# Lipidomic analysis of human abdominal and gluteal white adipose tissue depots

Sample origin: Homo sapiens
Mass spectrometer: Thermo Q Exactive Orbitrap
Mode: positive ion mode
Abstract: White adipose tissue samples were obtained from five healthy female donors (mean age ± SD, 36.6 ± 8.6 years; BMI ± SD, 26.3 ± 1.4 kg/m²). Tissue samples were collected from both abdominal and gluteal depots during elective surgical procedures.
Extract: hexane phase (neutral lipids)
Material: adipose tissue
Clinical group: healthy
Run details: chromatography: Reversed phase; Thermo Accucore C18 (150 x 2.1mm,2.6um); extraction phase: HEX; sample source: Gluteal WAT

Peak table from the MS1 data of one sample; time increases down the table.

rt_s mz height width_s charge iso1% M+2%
152 370.2958 2.2e6 16 1 23 3
155 343.2038 4.6e6 11 1 20 -
200 714.4698 8.2e6 11 1 44 12
200 719.4248 3.5e6 11 1 43 -
200 735.3988 3.1e6 11 1 43 -
200 742.5008 1.9e6 11 1 45 -
205 674.4637 7.5e6 13 1 45 11
205 679.4189 2.4e6 13 1 45 11
205 695.3928 1.8e6 13 1 45 14
211 315.2535 2.4e6 8 1 18 -
224 440.4107 2.4e6 19 1 29 4
232 404.3016 9.3e6 11 1 22 -
232 409.2568 4.6e6 11 1 23 -
232 432.3329 4.1e6 11 1 24 -
232 271.1909 1.7e6 11 - - -
232 425.2307 1.7e6 11 - - -
235 383.2047 4.3e6 450 1 21 -
270 406.2808 2.0e6 354 1 24 -
307 637.4694 2.0e6 72 1 28 -
310 468.4421 3.4e6 14 1 31 -
310 615.4563 2.1e6 75 2 68 -
312 448.3217 2.5e6 11 1 32 -
318 571.4301 2.3e6 72 2 65 -
320 284.2953 2.9e6 13 1 18 -
320 659.4826 1.7e6 72 - - -
323 549.4171 2.2e6 67 2 55 -
328 950.6367 3.0e6 11 1 56 -
328 593.4433 2.2e6 75 - - -
331 391.2850 3.1e7 29 1 26 -
331 413.2670 2.1e7 51 1 28 4
331 436.3429 1.4e7 56 1 29 4
331 429.2410 4.1e6 64 1 26 6
339 527.4040 1.8e6 64 2 64 -
342 371.3161 5.2e7 11 1 23 3
342 393.2979 3.7e7 11 1 24 3
342 416.3740 1.8e7 11 1 27 3
342 388.3428 8.0e6 11 1 24 -
342 409.2721 4.2e6 11 1 22 -
342 259.1908 1.8e6 11 - - -
342 402.3583 1.8e6 11 1 24 -
344 550.3902 1.7e6 8 1 37 -
355 368.4258 4.4e6 66 1 26 3
360 934.6419 2.1e7 11 1 62 21
360 955.5707 6.9e6 11 1 63 27
360 939.5969 6.6e6 11 1 63 21
360 962.6727 3.7e6 11 1 60 -
363 476.3299 1.7e6 58 1 33 5
379 419.3165 3.1e6 48 1 28 -
379 441.2985 2.6e6 48 - - -
389 503.3296 1.1e7 11 1 33 6
389 548.3877 4.2e6 11 1 37 -
389 520.3562 3.4e6 11 1 32 -
400 312.3266 1.6e6 21 1 25 -
408 433.3323 2.6e6 32 1 29 4
408 455.3142 1.9e6 32 1 32 5
411 488.3958 6.5e6 37 1 31 -
411 516.4271 2.7e6 40 1 31 6
413 493.3511 3.8e6 37 1 30 5
424 647.4235 1.9e6 11 1 46 -
435 492.4056 1.1e7 40 1 33 6
435 448.3511 7.4e6 40 1 16 -
440 469.3298 2.3e7 40 1 30 5
440 485.3037 5.2e6 24 1 30 5
450 469.3655 3.0e6 11 1 34 -
450 429.3737 2.6e6 11 1 33 6
456 447.3478 2.5e7 40 - - -
458 461.3636 2.8e6 35 1 32 5
466 483.3455 3.1e6 35 1 32 5
482 516.4272 1.0e7 24 1 32 6
482 521.3824 6.3e6 24 1 33 6
482 544.4584 3.0e6 24 1 34 7
482 537.3564 1.9e6 24 1 32 8
488 429.3736 5.6e6 19 1 31 5
488 626.2167 1.6e6 16 1 56 38
501 531.4092 1.8e6 21 1 35 7
501 553.3915 1.8e6 21 1 34 5
506 950.8040 2.2e6 11 1 65 21
506 955.7591 1.6e6 11 1 64 22
517 1194.8216 5.0e6 11 1 82 33
536 429.3738 3.5e6 16 1 33 -
557 544.4585 9.1e6 21 1 35 7
557 549.4139 5.8e6 16 1 34 7
557 572.4896 2.1e6 21 1 38 8
557 565.3877 1.6e6 19 1 37 8
568 445.3685 3.2e6 13 1 32 -
570 430.3809 1.7e7 11 1 29 5
570 429.3737 7.2e6 13 - - -
570 452.3633 6.1e6 13 1 30 5
570 468.3374 1.8e6 13 1 29 -
586 385.3473 6.1e6 11 1 28 4
624 490.4268 3.6e6 16 1 34 6
624 369.3523 2.0e6 16 1 28 -
634 685.4354 7.9e7 19 1 47 11
634 701.4096 1.2e7 21 - - -
634 726.4622 5.8e6 19 1 47 13
634 572.4890 2.1e6 19 1 35 10
634 703.4140 1.8e6 24 1 30 -
634 582.5101 1.7e6 27 - - -
637 663.4548 4.6e8 13 1 46 11
637 680.4807 3.4e8 13 1 47 11
